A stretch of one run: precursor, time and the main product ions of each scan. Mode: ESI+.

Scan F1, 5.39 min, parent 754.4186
Mz = [754.417, 569.797, 439.208, 438.192, 437.195, 437.098, 370.259, 363.202, 342.271, 327.167, 309.156, 296.160, 240.229, 226.123, 223.211, 198.124, 187.149, 185.129, 145.176, 140.108, 110.102, 102.056]
intensity = [22.1, 6.5, 8.7, 40.7, 100.0, 4.4, 7.3, 4.4, 8.4, 6.6, 7.8, 10.1, 13.0, 17.1, 5.9, 8.9, 4.4, 79.5, 5.6, 17.8, 4.8, 21.4]

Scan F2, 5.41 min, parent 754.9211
Mz = [741.926, 705.408, 437.195, 370.262, 327.167, 309.152, 244.130, 229.113, 227.123, 226.118, 212.103, 202.113, 198.120, 187.146, 185.126, 169.130, 116.071, 115.089, 102.057]
intensity = [4.3, 5.1, 14.6, 5.2, 17.8, 11.8, 5.8, 5.1, 12.6, 100.0, 6.1, 4.7, 19.3, 5.8, 13.6, 4.3, 4.0, 12.5, 8.0]

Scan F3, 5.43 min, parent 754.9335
Mz = [754.925, 746.431, 705.905, 705.397, 569.789, 526.750, 327.166, 311.175, 310.146, 309.160, 299.169, 280.176, 227.120, 226.117, 212.101, 199.112, 198.120, 187.144, 185.129, 169.133, 157.062, 115.086]
intensity = [25.8, 10.8, 8.5, 11.8, 6.7, 7.1, 38.1, 7.8, 7.8, 26.2, 9.9, 6.7, 19.0, 100.0, 8.3, 7.4, 41.5, 11.7, 15.2, 9.6, 9.4, 16.3]

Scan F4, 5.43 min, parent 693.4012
Mz = [693.405, 691.335, 626.453, 622.032, 602.021, 576.338, 558.289, 455.332, 454.321, 422.242, 369.035, 340.247, 330.168, 327.167, 309.158, 244.131, 227.123, 226.121, 209.092, 198.125, 124.102, 115.089]
intensity = [8.2, 8.0, 7.1, 13.0, 7.0, 11.1, 7.0, 8.5, 9.0, 12.0, 7.0, 28.3, 12.4, 8.7, 16.6, 9.6, 9.5, 100.0, 8.6, 30.6, 7.8, 30.9]

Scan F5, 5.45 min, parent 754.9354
Mz = [746.427, 736.910, 705.408, 583.849, 440.256, 327.166, 310.143, 309.151, 309.112, 299.173, 283.141, 240.234, 230.116, 227.117, 226.120, 213.087, 201.121, 198.124, 197.129, 187.142, 185.128, 115.088]
intensity = [5.0, 5.3, 5.9, 5.2, 4.7, 17.9, 8.0, 11.7, 7.3, 5.3, 6.6, 6.7, 6.8, 11.1, 100.0, 6.0, 4.9, 30.2, 4.9, 11.3, 16.9, 16.4]

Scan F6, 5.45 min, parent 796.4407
Mz = [787.451, 748.924, 674.366, 642.396, 576.374, 384.276, 356.278, 327.163, 244.125, 231.096, 227.124, 226.118, 223.110, 198.126, 187.147, 178.048, 141.106, 140.082, 127.040, 116.073, 115.094, 101.074]
intensity = [8.2, 7.1, 7.3, 9.0, 7.2, 14.4, 8.6, 24.7, 9.5, 10.6, 20.3, 100.0, 10.5, 20.0, 7.1, 10.2, 8.6, 8.5, 7.5, 7.7, 7.1, 7.1]

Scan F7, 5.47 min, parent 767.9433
Mz = [759.932, 759.439, 703.886, 702.380, 660.875, 437.201, 327.167, 309.152, 283.137, 244.130, 230.116, 227.116, 226.118, 212.107, 209.098, 199.130, 198.121, 187.144, 169.136, 124.111, 115.089, 101.073]
intensity = [6.7, 6.1, 4.1, 4.4, 4.3, 4.2, 32.7, 21.3, 5.1, 4.3, 4.3, 10.0, 100.0, 4.8, 4.3, 4.2, 40.4, 9.9, 4.1, 4.6, 19.2, 9.6]

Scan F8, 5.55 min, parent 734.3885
Mz = [734.389, 713.381, 712.872, 712.362, 706.320, 703.870, 535.749, 520.757, 511.726, 477.182, 464.203, 458.258, 413.871, 343.198, 327.162, 233.153, 226.111, 197.125, 135.131, 115.084, 113.072, 102.053]
intensity = [100.0, 10.2, 25.1, 21.9, 8.3, 16.0, 9.6, 16.4, 11.0, 8.7, 14.4, 8.4, 8.3, 11.3, 12.1, 13.2, 11.1, 9.3, 10.4, 19.0, 9.8, 8.4]

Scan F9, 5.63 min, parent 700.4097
Mz = [700.408, 607.310, 575.324, 558.293, 524.281, 523.781, 468.346, 355.266, 354.262, 330.167, 327.166, 326.269, 309.156, 231.097, 227.120, 226.118, 203.104, 198.123, 187.144, 169.133, 115.087, 102.057]
intensity = [10.4, 10.4, 15.5, 14.3, 10.3, 10.0, 8.9, 10.0, 48.4, 9.6, 20.2, 9.8, 14.0, 25.7, 11.7, 100.0, 9.9, 29.8, 15.5, 10.5, 70.9, 27.7]

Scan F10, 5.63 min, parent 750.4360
Mz = [750.437, 742.419, 741.924, 736.940, 736.444, 701.906, 701.409, 700.904, 692.894, 692.389, 327.166, 309.154, 296.160, 244.128, 227.121, 226.118, 198.124, 187.141, 186.131, 185.129, 140.106, 115.087]
intensity = [25.4, 5.3, 7.5, 4.9, 6.6, 6.0, 10.9, 12.1, 7.0, 9.0, 19.3, 19.1, 5.5, 6.4, 9.3, 100.0, 27.7, 7.1, 7.2, 47.6, 7.6, 16.7]

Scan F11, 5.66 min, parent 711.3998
Mz = [711.397, 575.318, 535.274, 534.773, 526.744, 526.253, 490.323, 355.258, 354.262, 328.169, 327.169, 326.266, 309.158, 231.097, 227.118, 226.118, 209.089, 198.124, 187.146, 116.082, 115.087, 102.057]
intensity = [27.9, 5.9, 10.4, 13.3, 5.8, 9.5, 28.4, 6.3, 43.0, 5.8, 5.8, 13.6, 6.2, 9.6, 8.9, 58.7, 6.6, 14.1, 17.6, 6.0, 100.0, 58.9]

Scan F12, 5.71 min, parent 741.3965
Mz = [741.396, 686.373, 608.313, 607.313, 459.263, 458.261, 441.234, 412.300, 376.149, 361.202, 327.164, 309.160, 233.149, 231.097, 228.079, 227.123, 226.119, 215.141, 198.122, 169.135, 115.085, 102.056]
intensity = [32.6, 9.3, 18.5, 23.2, 34.9, 100.0, 13.1, 23.9, 13.7, 9.8, 11.6, 10.9, 32.7, 11.5, 9.1, 10.1, 70.4, 8.9, 16.3, 11.1, 29.3, 27.9]

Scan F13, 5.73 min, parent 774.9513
Mz = [774.945, 766.454, 719.404, 440.243, 422.234, 384.268, 327.168, 310.153, 309.153, 283.136, 254.250, 244.126, 227.120, 226.119, 212.104, 209.093, 199.126, 198.120, 197.129, 188.144, 187.143, 115.088]
intensity = [16.8, 4.3, 4.2, 4.5, 5.4, 4.4, 27.8, 6.1, 19.8, 5.9, 6.0, 4.0, 10.7, 100.0, 4.1, 4.2, 4.5, 21.9, 4.6, 4.2, 10.5, 23.4]

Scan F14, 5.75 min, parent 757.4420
Mz = [757.444, 749.424, 748.939, 743.939, 327.165, 309.155, 268.261, 244.132, 227.121, 226.119, 215.138, 198.123, 185.129, 140.108, 115.088, 102.056]
intensity = [19.4, 4.9, 5.2, 4.3, 18.8, 15.1, 8.1, 4.1, 10.5, 100.0, 4.3, 21.0, 32.7, 6.5, 20.0, 4.4]

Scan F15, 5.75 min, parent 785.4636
Mz = [782.453, 777.955, 770.362, 684.843, 626.376, 368.277, 354.226, 309.160, 299.167, 283.145, 259.137, 255.252, 227.123, 226.119, 223.105, 215.136, 198.124, 187.141, 176.068, 140.108, 115.088, 102.061]
intensity = [4.9, 5.1, 5.7, 4.9, 9.9, 17.3, 6.5, 8.4, 5.8, 5.1, 9.4, 6.2, 23.0, 100.0, 7.8, 5.2, 33.2, 8.5, 5.8, 11.2, 25.1, 9.5]

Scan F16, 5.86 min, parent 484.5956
Mz = [464.204, 455.192, 450.207, 449.712, 446.166, 441.696, 441.193, 419.673, 415.177, 393.164, 382.145, 368.288, 350.146, 299.169, 260.141, 243.115, 226.215, 226.113, 209.096, 136.065, 115.089, 102.056]
intensity = [13.2, 11.8, 13.8, 12.9, 13.3, 10.7, 10.7, 12.4, 11.4, 22.7, 12.7, 16.4, 10.3, 21.3, 23.5, 15.6, 10.4, 27.6, 14.6, 13.9, 30.8, 100.0]

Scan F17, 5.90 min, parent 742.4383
Mz = [742.431, 740.921, 740.429, 733.927, 692.900, 684.895, 684.394, 327.166, 309.155, 282.277, 244.128, 227.121, 226.118, 212.103, 198.123, 187.142, 186.129, 185.128, 185.097, 140.105, 115.087, 102.058]
intensity = [13.4, 7.0, 8.5, 5.3, 8.8, 4.6, 7.6, 16.5, 21.6, 7.1, 5.4, 15.8, 100.0, 5.3, 25.5, 7.1, 5.7, 40.8, 5.3, 4.8, 26.5, 9.9]

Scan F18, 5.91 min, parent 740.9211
Mz = [740.921, 733.923, 733.431, 693.419, 535.266, 526.254, 412.302, 384.308, 327.167, 309.154, 282.277, 244.126, 227.121, 226.118, 212.103, 199.108, 198.124, 187.143, 185.129, 140.107, 115.088, 102.055]
intensity = [12.7, 6.2, 5.7, 6.8, 5.4, 5.4, 13.0, 5.8, 20.9, 16.7, 12.5, 6.4, 15.7, 100.0, 5.6, 5.6, 32.6, 12.5, 62.9, 5.4, 35.9, 10.7]

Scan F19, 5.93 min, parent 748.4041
Mz = [748.410, 739.895, 739.424, 726.895, 726.422, 725.446, 713.380, 639.848, 526.268, 521.236, 520.741, 368.228, 327.169, 310.165, 309.153, 283.149, 227.125, 226.117, 198.121, 185.129, 115.088, 102.049]
intensity = [100.0, 9.9, 8.3, 7.9, 11.1, 6.8, 7.1, 6.8, 7.2, 9.8, 11.3, 8.8, 6.9, 9.5, 9.0, 6.8, 8.7, 67.1, 27.9, 26.3, 18.8, 14.1]

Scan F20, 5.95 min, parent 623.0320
Mz = [623.033, 559.019, 558.017, 541.008, 540.007, 477.988, 475.994, 457.984, 455.986, 415.971, 413.976, 393.970, 373.964, 353.956, 351.958, 331.953, 329.956, 291.938, 290.927, 289.943, 287.949]
intensity = [96.0, 4.3, 38.2, 14.4, 100.0, 39.3, 26.4, 5.1, 21.6, 14.0, 15.6, 22.0, 6.2, 4.3, 5.5, 12.5, 4.9, 4.6, 4.1, 5.5, 5.2]

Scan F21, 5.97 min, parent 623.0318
Mz = [623.031, 559.021, 558.017, 541.009, 540.006, 478.990, 477.988, 475.994, 457.982, 455.988, 415.972, 413.978, 395.968, 393.970, 373.963, 353.954, 351.959, 349.964, 331.953, 290.925, 289.942, 269.939]
intensity = [100.0, 4.4, 30.7, 10.1, 99.3, 5.3, 40.8, 21.6, 5.2, 21.4, 14.1, 11.0, 4.9, 22.8, 5.0, 4.7, 10.7, 4.9, 14.0, 6.1, 8.2, 5.1]

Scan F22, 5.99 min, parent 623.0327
Mz = [623.033, 558.016, 541.007, 540.005, 477.988, 475.992, 457.983, 455.985, 415.972, 413.976, 395.968, 393.970, 391.974, 373.962, 351.957, 333.948, 331.952, 329.961, 291.939, 289.943, 287.945]
intensity = [99.6, 29.8, 12.4, 100.0, 38.5, 19.7, 7.3, 18.2, 10.3, 14.2, 5.0, 19.4, 6.1, 5.1, 12.3, 4.0, 12.2, 4.3, 5.2, 5.7, 4.6]

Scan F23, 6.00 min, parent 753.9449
Mz = [753.953, 745.943, 745.438, 740.455, 704.411, 423.228, 328.170, 327.165, 310.144, 309.156, 283.136, 227.121, 226.119, 212.104, 198.123, 187.143, 129.067, 115.087, 101.073]
intensity = [13.3, 4.9, 6.7, 5.0, 4.4, 4.0, 4.6, 23.9, 5.2, 20.6, 4.5, 15.7, 100.0, 4.5, 35.6, 8.9, 4.3, 13.0, 7.5]

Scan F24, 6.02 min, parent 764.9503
Mz = [764.945, 755.950, 715.415, 714.915, 384.311, 327.166, 309.154, 283.138, 227.122, 226.118, 198.124, 187.142, 186.131, 185.128, 115.086]
intensity = [22.5, 5.8, 6.6, 7.7, 4.3, 22.2, 16.9, 4.4, 10.6, 100.0, 29.6, 5.9, 5.3, 36.0, 19.6]

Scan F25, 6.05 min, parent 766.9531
Mz = [755.466, 711.417, 710.914, 412.291, 327.164, 310.147, 309.152, 284.143, 244.131, 231.094, 230.119, 227.126, 226.119, 199.125, 198.125, 197.129, 187.139, 186.125, 185.130, 169.135, 115.087, 101.075]
intensity = [4.2, 4.6, 4.2, 4.2, 19.5, 7.5, 14.7, 4.8, 6.6, 6.8, 8.5, 13.9, 100.0, 12.8, 18.4, 4.6, 5.3, 7.0, 26.0, 4.9, 25.6, 8.8]

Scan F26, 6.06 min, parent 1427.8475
Mz = [1427.847, 1080.673, 1047.535, 1046.569, 933.476, 932.477, 915.464, 914.474, 873.578, 686.353, 575.311, 461.243, 422.238, 382.293, 330.167, 327.166, 231.094, 226.118, 213.089, 169.137, 115.087, 115.068]
intensity = [100.0, 14.7, 13.1, 17.0, 25.0, 52.0, 15.4, 17.1, 13.8, 12.9, 20.9, 28.6, 19.8, 15.0, 13.4, 35.4, 11.6, 48.9, 12.3, 22.9, 40.0, 12.5]

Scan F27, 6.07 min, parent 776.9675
Mz = [776.972, 767.472, 368.283, 327.167, 309.155, 299.173, 283.141, 280.165, 244.137, 231.093, 230.111, 227.118, 226.119, 198.121, 187.145, 169.132, 141.110, 140.108, 115.086, 112.078, 102.059, 101.076]
intensity = [9.8, 6.3, 4.8, 25.0, 29.0, 7.8, 4.4, 4.5, 4.7, 4.8, 7.4, 11.1, 100.0, 24.2, 6.1, 6.0, 5.5, 34.5, 20.8, 4.4, 8.8, 4.3]

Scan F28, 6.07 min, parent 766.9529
Mz = [766.952, 758.935, 758.442, 757.939, 368.276, 328.173, 327.166, 310.148, 309.157, 283.143, 244.129, 227.120, 226.119, 212.102, 199.123, 198.121, 187.144, 115.089]
intensity = [10.6, 5.5, 5.9, 4.0, 6.1, 4.6, 22.9, 5.9, 16.4, 5.1, 6.2, 11.9, 100.0, 7.8, 4.2, 24.2, 5.9, 13.6]

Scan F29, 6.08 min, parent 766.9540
Mz = [766.948, 717.422, 368.281, 328.170, 327.166, 310.157, 309.157, 283.135, 230.112, 227.121, 226.118, 198.123, 187.141, 115.088]
intensity = [5.7, 4.2, 11.2, 4.0, 19.4, 6.8, 15.5, 4.3, 11.8, 12.2, 100.0, 31.8, 10.9, 13.0]

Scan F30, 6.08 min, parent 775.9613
Mz = [604.858, 522.032, 419.181, 368.279, 335.184, 327.166, 310.156, 309.153, 227.125, 227.094, 226.117, 212.095, 201.128, 199.118, 198.124, 197.124, 187.145, 171.137, 140.107, 115.089, 114.096, 101.066]
intensity = [4.3, 4.4, 4.6, 5.7, 4.6, 29.3, 5.9, 17.7, 14.9, 5.2, 100.0, 4.7, 4.7, 4.9, 20.3, 4.7, 7.7, 4.4, 10.0, 18.2, 5.3, 4.3]

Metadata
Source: Bacillus subtilis
Instrument: maXis
Strain: EA-CB0015
Genotype: morphotype S
Title: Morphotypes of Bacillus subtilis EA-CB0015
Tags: Bacillus subtilis, Morphotype B. subtilis
